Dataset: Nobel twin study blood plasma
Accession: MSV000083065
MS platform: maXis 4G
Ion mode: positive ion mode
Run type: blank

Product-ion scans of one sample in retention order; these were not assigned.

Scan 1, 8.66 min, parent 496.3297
>50%: 496.330
10-50%: 281.973
<10%: 265.065,318.937,251.124,300.933,494.329,493.320,259.897,268.167,272.168,322.919,393.024,433.132,485.329,89.062,115.054,301.114

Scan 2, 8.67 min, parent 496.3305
>50%: 496.331
<10%: 493.308,317.900,365.896,399.322,155.012,402.875,164.939,283.199,371.237,476.720,279.130,427.040,299.120,445.689,478.214,391.255,95.087

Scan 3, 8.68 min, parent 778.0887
>50%: 693.990
10-50%: 562.001,165.098,245.936,695.007,639.126,736.055,253.075,291.168,635.147,173.992,451.951
<10%: 776.211,124.087,338.934,148.991,584.100,734.516

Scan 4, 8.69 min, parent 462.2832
>50%: 462.281
10-50%: 402.257,351.167
<10%: 431.393,328.753,245.009,143.110,161.135,284.970,329.205,186.058,359.019,405.157,181.116,108.017,161.126,300.125,299.071

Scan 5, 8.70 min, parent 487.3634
>50%: 487.363
<10%: 485.332,177.113,471.364,485.108,485.249,215.150,186.122,190.055,202.092,406.878,122.103,450.500,421.142,118.091,139.008,398.311,254.188

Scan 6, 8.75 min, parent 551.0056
>50%: 536.996
10-50%: 115.964,527.993,527.000,538.988,528.986,537.974,498.491,135.974,477.000,527.476,519.014,495.012,414.045,526.514,95.010,395.487,164.963

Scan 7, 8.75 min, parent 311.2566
>50%: 311.258
10-50%: 293.254
<10%: 164.928,225.190,276.921,169.083,265.023,211.996,117.999,131.978,205.145,244.990,246.927,309.206,137.089,194.996,241.117,256.094

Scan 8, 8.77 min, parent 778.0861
>50%: 693.992
10-50%: 778.085,736.043,459.136,170.859,132.989,775.059,90.067,285.815,373.410,737.051,589.710,695.013,185.017,234.961
<10%: 707.179,561.953,593.619

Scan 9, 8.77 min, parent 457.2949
>50%: 457.294
10-50%: 329.979,228.920,339.266,329.213,393.181,322.871,379.193,186.990,230.984,239.132,275.163
<10%: 123.118,152.056,258.962,320.676,165.088,266.876

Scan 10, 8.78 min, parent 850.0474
>50%: 808.002
10-50%: 850.055,809.003
<10%: 245.934,543.973,809.056,173.998,675.992,693.999,271.938,131.954,247.934,227.931,436.782,459.962,391.936,676.971,811.009

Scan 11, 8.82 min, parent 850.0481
>50%: 808.002
10-50%: 850.051,809.006
<10%: 675.979,225.932,810.010,339.943,622.649,182.964,184.072,212.914,263.136,807.827,583.983,264.197,337.958,543.943,228.912

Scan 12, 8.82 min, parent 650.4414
>50%: 184.074,650.437
10-50%: 125.001
<10%: 185.078,648.383,337.238,427.160,333.991,592.996,166.062,277.924,607.867,130.099,149.057,460.830,308.990,355.928,448.120

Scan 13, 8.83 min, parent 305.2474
>50%: 305.247
10-50%: 127.150,281.177,263.082,137.010
<10%: 82.028,151.979,118.017,164.111,85.066,158.068,247.133,79.019,126.990,150.897,171.000,189.025,262.129

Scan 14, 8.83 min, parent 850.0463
>50%: 808.001
10-50%: 850.043,809.008
<10%: 245.934,227.925,810.003,808.286,807.923,291.938,212.922,431.946,675.974,194.109,256.965,265.022,432.939,751.533,299.931

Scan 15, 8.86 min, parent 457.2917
>50%: 457.291
10-50%: 229.006
<10%: 353.202,327.144,340.258,218.926,196.182,399.244,215.143,224.094,316.118,339.251,455.124,99.082,419.215,191.022,281.066,169.031

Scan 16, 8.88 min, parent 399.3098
>50%: 399.310
10-50%: 397.234
<10%: 397.388,339.246,397.159,259.149,82.946,337.674,194.123,143.956,151.009,353.951,322.090,367.203,380.307,113.131,240.879,397.300

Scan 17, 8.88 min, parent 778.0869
>50%: 693.987
10-50%: 694.984,778.096,449.963,541.966,736.062,736.023,409.941,336.115,764.147,583.130,267.087,313.975,187.007,292.917,205.922,237.108,413.801

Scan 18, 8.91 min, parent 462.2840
>50%: 462.284
10-50%: 402.253
<10%: 288.116,445.330,226.148,290.146,302.904,295.256,80.949,305.181,199.116,213.129,209.122,354.870,385.239,436.347,140.902,460.325

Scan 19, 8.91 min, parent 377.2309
>50%: 377.230
10-50%: 319.146,335.304,357.020,308.076,351.080,195.123,361.304,375.173,319.205,335.766,185.997,244.046,265.067,331.923,232.837,335.026,354.005

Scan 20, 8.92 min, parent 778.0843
>50%: 693.994
10-50%: 736.063,210.116,182.969,778.080,775.402,238.864,317.944,429.942,721.245,757.769,129.056,358.096,203.032,417.297,473.074,695.000,246.919

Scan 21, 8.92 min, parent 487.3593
>50%: 487.359
10-50%: 464.044,397.283,227.199,479.177,265.053,485.105,231.209,394.873
<10%: 210.013,311.261,444.060,183.029,275.159,273.078,376.180,288.028,340.194

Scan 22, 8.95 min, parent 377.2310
>50%: 377.232
10-50%: 195.127,89.059,277.142,192.885,194.938,272.215,190.902,375.291
<10%: 99.073,342.185,223.172,358.200,287.091,80.949,270.971,357.009,254.074

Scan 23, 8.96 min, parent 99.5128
>50%: 97.010
10-50%: 88.026,96.009,78.999,87.004
<10%: 84.945

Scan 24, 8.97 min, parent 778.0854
>50%: 693.989,736.047
10-50%: 694.990,694.044,201.015,570.214,347.190,644.030,775.314,173.008,571.594,715.256,135.116,297.967,494.899,337.203,495.152,347.993

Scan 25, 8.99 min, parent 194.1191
>50%: 194.120
10-50%: 124.117,135.042,190.002
<10%: 152.977,153.977,143.973,186.107,189.956,153.936,113.969,135.002,149.060,154.970,159.109,119.949,153.077

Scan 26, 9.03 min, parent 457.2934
>50%: 457.298
10-50%: 375.125,149.096,395.206,418.234,113.060,336.262,97.095,133.067,180.065,133.970,409.697,303.190,304.192,390.167,395.121,419.088,211.180

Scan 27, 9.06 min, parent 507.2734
>50%: 507.272
<10%: 161.129,505.318,81.069,273.122,268.167,448.250,141.015,164.934,137.128,309.930,241.072,301.198,402.774,484.185,450.244,123.115,108.085

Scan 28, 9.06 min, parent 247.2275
>50%: 124.088
10-50%: 221.152,80.947,156.979,221.040,85.092,150.102,165.098,180.128,205.165,221.067,129.982
<10%: 159.076,122.058,185.126,212.146,238.038,225.080

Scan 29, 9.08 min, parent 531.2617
>50%: 531.264
10-50%: 375.173
<10%: 263.046,487.304,498.514,516.237,431.237,432.250,378.823,262.924,433.236,80.950,310.237,482.021,376.173,82.947,397.188,411.241

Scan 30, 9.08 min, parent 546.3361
>50%: 487.299,375.172
10-50%: 263.047,431.236,488.301,319.111,376.175,509.280,320.112,432.243
<10%: 264.050,377.177,489.306,265.052,281.062,506.323,510.282,337.119

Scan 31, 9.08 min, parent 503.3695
>50%: 487.295,375.174
10-50%: 137.106,488.302,376.181,431.238,263.048,319.112,117.091,175.133,108.084,233.179
<10%: 87.044,264.053,503.369,483.371,166.128,377.181

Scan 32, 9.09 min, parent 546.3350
>50%: 487.300,375.173
10-50%: 319.109,263.048,488.303,431.236,376.177,509.280
<10%: 432.238,264.052,320.116,505.306,377.181,489.299,510.280,433.245,281.057

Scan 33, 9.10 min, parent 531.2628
>50%: 531.260
10-50%: 263.047,319.107
<10%: 375.172,487.301,488.314,515.233,431.232,361.216,252.039,241.110,377.187,401.277,471.138,489.306,449.248,459.298,415.312

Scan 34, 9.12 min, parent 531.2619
>50%: 531.261
10-50%: 375.177,487.299
<10%: 376.175,319.114,431.238,488.273,432.240,507.494,516.235,160.957,255.129,264.051,353.110,517.377,128.962,246.091,518.985

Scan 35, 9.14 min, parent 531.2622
>50%: 531.261
10-50%: 487.296,375.174
<10%: 431.240,515.226,488.286,319.105,376.178,339.942,505.012,306.986,161.096,478.756,195.100,432.259,199.017,332.187,136.046

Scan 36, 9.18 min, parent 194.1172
>50%: 194.120
10-50%: 135.044,108.054,166.087,169.032,139.079,121.065,137.130,169.952,175.976,110.098,176.086,188.956
<10%: 107.046

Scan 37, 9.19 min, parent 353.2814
>50%: 331.309,332.302,230.138,117.078
10-50%: 319.152,314.293,351.275,213.115,303.138,75.026,277.177,125.061,95.017,113.078,337.285,351.256,290.015,167.029

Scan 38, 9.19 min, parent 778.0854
>50%: 693.991
10-50%: 643.513,695.005,248.916,429.950
<10%: 323.137,317.947,778.081,765.440,391.066,447.293,245.944,225.023,131.048,247.036,530.734,534.355,611.828

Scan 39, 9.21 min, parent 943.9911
>50%: 943.987
10-50%: 532.262,531.258,212.890,80.054,471.215,895.490,153.163,476.275,182.041,403.032,456.158
<10%: 276.908,683.760,861.383,493.214,601.535,617.270

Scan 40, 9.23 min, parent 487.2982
>50%: 375.173,485.115,487.295,319.109,431.237
10-50%: 263.048,376.177,432.238
<10%: 320.111,264.052,353.272,485.271,131.006,155.071,186.053,370.723,393.189,350.261

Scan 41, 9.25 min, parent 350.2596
>50%: 350.259
10-50%: 231.145,112.028,121.034,223.046
<10%: 149.014,331.215,313.209,313.274,314.275,131.000,295.196,224.055,239.239,103.074,132.998,335.207,231.090

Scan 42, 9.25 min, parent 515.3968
>50%: 350.260
10-50%: 350.763,112.029,351.263,231.143,515.398
<10%: 131.001,331.219,223.049,354.239,313.202,353.265,159.069,387.247,513.365,332.223,244.165,137.067

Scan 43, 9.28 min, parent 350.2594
>50%: 350.261,112.027
10-50%: 331.216,231.144,295.197,93.020,241.076,81.070,99.026,231.076,121.033,185.011,230.146,327.171,326.971,131.002,148.117,212.134

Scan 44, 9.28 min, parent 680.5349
>50%: 353.268
10-50%: 350.255,195.101
<10%: 341.175,519.243,325.006,515.227,488.979,180.111,347.204,479.187,151.977,353.176,555.518,199.006,207.003,225.932,641.423

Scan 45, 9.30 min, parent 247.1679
>50%: 124.086
10-50%: 212.144,221.149,233.164,203.153,176.084,158.978,181.021,134.979,175.037,222.147,216.087,179.103
<10%: 93.073,165.112,123.043,148.902,161.078

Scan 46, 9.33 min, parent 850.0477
>50%: 808.004
10-50%: 850.052,808.997
<10%: 319.933,175.990,353.264,248.919,675.979,287.996,655.971,846.446,299.922,250.921,227.928,311.181,543.951,726.084,544.897

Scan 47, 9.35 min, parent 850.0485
>50%: 808.001
10-50%: 515.899,350.259,350.762,850.048,515.404,313.273,808.999,516.397,524.383,331.217
<10%: 516.897,131.002,313.205,351.262,112.030,295.192,319.936

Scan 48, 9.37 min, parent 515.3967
>50%: 350.259,350.760
10-50%: 231.144,331.219,313.206,351.262,295.196
<10%: 515.397,131.002,112.029,387.243,149.011,223.048,359.269,405.252,240.150,313.274,85.104

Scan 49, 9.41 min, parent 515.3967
>50%: 350.259
10-50%: 350.761,515.398,351.262,331.215,231.143
<10%: 313.204,131.002,387.242,223.048,295.198,359.263,240.149,332.224,405.255,349.230,149.012,388.243

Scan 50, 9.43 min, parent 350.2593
>50%: 350.260
10-50%: 239.079,239.239,313.276,131.000
<10%: 331.211,223.056,95.085,295.195,313.212,240.241,149.011,250.076,235.087,113.029,231.144,238.081,255.983

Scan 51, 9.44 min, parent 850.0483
>50%: 808.000
10-50%: 850.048,809.014
<10%: 809.992,232.921,676.994,431.948,451.964,543.962,563.985,313.208,675.974,248.919,210.921,245.937,299.938,317.933,807.885

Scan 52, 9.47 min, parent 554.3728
>50%: 554.370
<10%: 539.990,95.009,528.977,538.007,389.163,551.297,215.135,117.957,163.003,117.970,193.083,480.973,246.920,496.242,551.876,509.957,261.881

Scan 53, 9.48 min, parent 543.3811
>50%: 507.502,186.125,389.256,157.107
10-50%: 498.503,99.080,514.467,507.991,447.289,331.172,250.911,242.853,81.027,218.929,393.178,510.113,158.107,289.979

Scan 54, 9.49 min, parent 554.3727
>50%: 554.373
10-50%: 115.964,95.010,117.962
<10%: 537.001,352.018,264.182,538.000,215.152,257.950,302.227,527.995,247.120,118.965,543.883,451.481,252.865,109.101

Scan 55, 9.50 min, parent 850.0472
>50%: 808.003
10-50%: 850.047,809.007
<10%: 245.933,810.015,175.989,230.924,431.945,744.768,233.909,675.978,233.058,270.909,331.223,360.929,563.973,677.986,248.925

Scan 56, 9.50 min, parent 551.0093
>50%: 536.996,115.963,538.503,527.989
10-50%: 147.038,376.180,453.308,326.142,433.278,543.383,218.014,95.009,240.091,241.965,383.989,125.996,170.938,212.920

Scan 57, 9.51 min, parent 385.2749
>50%: 385.277,143.015
10-50%: 132.993,80.947,145.021,222.240,357.773,77.006,208.102,200.066,320.965,322.053,203.046,98.985,383.287,84.020,382.298,361.031

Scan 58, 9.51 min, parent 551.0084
>50%: 536.991,537.999,537.500
10-50%: 527.994,119.957,117.960,528.529,408.654,115.966,490.758,167.940,432.693,529.881,538.500,179.946,465.799,95.014,111.112

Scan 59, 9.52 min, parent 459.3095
>50%: 459.310
10-50%: 457.351
<10%: 325.225,420.353,254.999,154.973,259.042,170.964,457.163,456.364,207.036,165.105,223.083,314.208,349.361,444.222,439.832,163.897

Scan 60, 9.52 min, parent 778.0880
>50%: 693.989
10-50%: 736.030,394.058,450.953,417.253,340.936,417.201,238.015,694.998,412.246,561.977,383.049,586.799,124.996,171.995,285.010,562.973,276.925

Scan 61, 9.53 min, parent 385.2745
>50%: 385.278
10-50%: 143.012,186.077,269.151,133.969,158.029,244.828,311.200,209.009,185.154,273.920,117.066,367.120,381.819,257.216,309.224,82.943,155.105

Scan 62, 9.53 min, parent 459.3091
>50%: 459.310
10-50%: 457.343
<10%: 419.088,163.112,290.973,80.948,96.922,196.950,98.920,435.850,186.956,127.020,261.026,355.070,371.105,114.953,457.208,135.001

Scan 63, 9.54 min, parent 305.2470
>50%: 305.244
10-50%: 181.121,83.086,107.967,283.181,125.096,150.100,287.250,147.122,244.203,119.086,122.042,145.101,143.087,161.093,135.120,137.130,134.995

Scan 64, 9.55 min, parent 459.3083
>50%: 459.309
<10%: 343.196,192.981,227.952,243.089,390.066,191.029,254.068,254.847,282.848,286.884,397.811,415.230,123.109,299.193,457.348,151.073,171.013

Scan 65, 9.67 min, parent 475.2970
>50%: 363.178,251.050,307.110,419.232,475.293,420.239
10-50%: 364.177,365.183,337.209,252.047,175.015,279.908,397.840,308.124,325.136,363.325,392.800,278.057

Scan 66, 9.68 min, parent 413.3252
>50%: 413.326
10-50%: 295.288,331.314
<10%: 147.117,265.103,277.097,331.270,150.046,321.177,188.056,353.268,390.710,245.054,250.115,262.855,351.217,153.092,252.875

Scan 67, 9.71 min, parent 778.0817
>50%: 693.995
10-50%: 736.045,778.076,694.992,565.233,593.280,737.030,542.997,98.975,374.221,449.960,97.067,484.121,693.330,266.917
<10%: 141.020,189.052,314.170

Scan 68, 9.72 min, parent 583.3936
>50%: 583.389
10-50%: 284.293
<10%: 194.115,435.320,157.010,145.055,414.705,140.892,309.066,303.014,557.142,201.015,449.242,456.668,510.791,535.012,157.123,417.957

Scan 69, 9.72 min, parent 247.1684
>50%: 124.087
10-50%: 247.167,221.148,125.087,206.140
<10%: 212.141,233.162,165.950,205.059,229.145,222.150,237.120,124.060,114.951,185.124,203.181,160.119,177.069

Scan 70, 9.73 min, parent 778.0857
>50%: 693.992
10-50%: 736.042,778.082,694.994,175.991,431.436,168.948,401.237
<10%: 327.158,419.002,419.935,478.038,561.971,579.974,483.293,776.151,737.045,220.961

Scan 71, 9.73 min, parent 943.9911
>50%: 943.993
10-50%: 532.207,162.018,336.852,358.936
<10%: 353.263,427.168,559.393,677.157,277.210,452.976,326.840,495.801,557.289,146.982,343.123,139.891,253.006

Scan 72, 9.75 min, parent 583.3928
>50%: 583.395
10-50%: 302.211
<10%: 331.229,385.286,581.364,580.883,187.089,359.171,215.146,273.985,297.091,533.086,97.103,305.263,386.279,505.977,173.131,333.213

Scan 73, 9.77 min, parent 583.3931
>50%: 583.391
10-50%: 581.368
<10%: 302.210,117.098,580.430,322.128,565.390,566.156,479.221,82.026,176.139,221.123,424.921,487.170,171.018,558.031,305.253,581.292

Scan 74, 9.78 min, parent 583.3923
>50%: 583.396
<10%: 186.127,210.906,123.005,511.861,302.212,331.199,498.101,268.205,493.748,252.155,208.752,415.786,573.403,576.000,322.835,483.945,581.332
